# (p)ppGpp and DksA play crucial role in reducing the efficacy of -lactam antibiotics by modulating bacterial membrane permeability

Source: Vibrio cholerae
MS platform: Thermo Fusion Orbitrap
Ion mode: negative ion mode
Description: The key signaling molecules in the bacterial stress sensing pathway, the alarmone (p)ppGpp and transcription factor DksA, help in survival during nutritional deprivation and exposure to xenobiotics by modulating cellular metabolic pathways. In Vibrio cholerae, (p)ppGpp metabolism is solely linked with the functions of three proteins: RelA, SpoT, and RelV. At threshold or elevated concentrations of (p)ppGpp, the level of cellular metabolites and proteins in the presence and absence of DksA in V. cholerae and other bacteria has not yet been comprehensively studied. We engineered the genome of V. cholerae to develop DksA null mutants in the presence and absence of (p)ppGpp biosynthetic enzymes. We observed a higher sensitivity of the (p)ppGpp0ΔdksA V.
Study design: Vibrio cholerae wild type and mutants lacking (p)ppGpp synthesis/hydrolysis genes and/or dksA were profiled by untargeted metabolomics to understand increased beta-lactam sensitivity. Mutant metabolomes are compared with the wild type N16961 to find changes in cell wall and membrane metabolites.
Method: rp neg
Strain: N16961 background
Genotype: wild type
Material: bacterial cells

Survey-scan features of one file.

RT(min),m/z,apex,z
2.94,90.9847,2.0e3,-
2.97,371.9011,2.3e4,-
2.97,322.0529,1.5e4,-
2.97,288.0727,1.4e4,-
2.97,90.9926,1.3e4,-
2.97,201.0380,5.7e3,-
2.97,195.9679,5.5e3,-
2.97,185.0455,4.0e3,-
2.97,112.0038,3.8e3,-
2.97,287.9056,3.2e3,-
2.97,169.8336,2.5e3,-
2.97,181.9471,2.5e3,-
3.00,134.0471,3.1e4,-
3.00,162.9823,2.0e4,-
3.00,118.9924,8.8e3,-
3.00,251.8638,8.4e3,-
3.00,323.9004,7.9e3,-
3.00,253.9553,5.6e3,-
3.00,167.8366,4.6e3,-
3.00,258.0814,4.4e3,-
3.00,141.0191,3.9e3,-
3.00,303.8963,3.4e3,-
3.03,261.8926,2.0e4,-
3.03,252.9968,1.8e4,-
3.03,281.9502,1.5e4,-
3.03,215.8869,1.4e4,-
3.03,263.8896,1.3e4,-
3.03,271.9213,1.3e4,-
3.03,235.9446,1.1e4,-
3.03,225.9158,1.1e4,-
3.03,217.8839,1.1e4,-
3.03,253.8608,1.0e4,-
3.03,439.8887,8.2e3,-
3.03,219.9313,6.5e3,-
3.03,313.8720,6.0e3,-
3.03,162.0420,5.7e3,-
3.03,311.8750,5.6e3,-
3.03,225.0018,4.5e3,-
3.03,664.0565,4.3e3,-
3.03,359.8713,3.8e3,-
3.03,244.9855,3.6e3,-
3.03,201.1133,3.4e3,-
3.03,123.0198,3.2e3,-
3.03,338.8593,3.2e3,-
3.03,321.9041,3.0e3,-
3.03,304.9092,3.0e3,-
3.03,214.8926,2.5e3,-
3.03,77.0128,2.3e3,-
3.03,139.0148,2.3e3,-
3.06,277.8769,9.8e3,-
3.06,205.0354,9.0e3,-
3.06,193.0354,4.6e3,-
3.06,85.0293,3.8e3,-
3.06,357.8730,3.6e3,-
3.06,126.0195,3.3e3,-
3.06,117.9357,3.3e3,-
3.06,277.0118,2.7e3,-
3.09,633.1271,1.7e4,1
3.09,268.0441,1.0e4,-
3.09,367.9068,6.3e3,-
3.09,90.7735,6.0e3,-
3.12,228.0515,2.1e4,-
3.12,136.8630,1.4e4,-
3.12,396.8913,5.7e3,-
3.12,511.8531,4.4e3,-
3.12,159.8867,4.2e3,-
3.12,291.8837,3.3e3,-
3.15,134.0470,3.0e4,-
3.15,134.8659,2.1e4,-
3.15,218.0670,2.0e4,-
3.15,218.0494,6.5e3,-
3.15,229.9373,5.6e3,-
3.15,337.0445,5.5e3,-
3.15,209.9491,5.4e3,-
3.15,173.1183,4.8e3,-
3.15,174.8649,3.8e3,-
3.15,343.9063,3.7e3,-
3.15,228.9633,3.1e3,-
3.15,190.8883,2.9e3,-
3.15,374.9066,2.8e3,-
3.15,232.9446,2.6e3,-
3.18,91.0144,2.2e4,-
3.18,125.8730,1.8e4,-
3.18,124.0402,4.5e3,-
3.18,472.8339,4.2e3,-
3.18,282.8413,4.1e3,-
3.18,343.8674,3.9e3,-
3.18,391.8879,3.9e3,-
3.18,257.9548,3.3e3,-
3.21,311.1000,1.7e4,-
3.21,297.8274,7.0e3,-
3.21,492.8058,5.3e3,-
3.21,286.9084,3.8e3,-
3.21,165.8439,2.8e3,-
3.21,185.1183,2.3e3,-
3.24,421.8837,7.1e3,-
3.24,203.8444,4.6e3,-
3.24,246.9265,3.2e3,-
3.24,437.8486,2.9e3,-
3.24,139.0035,2.6e3,-
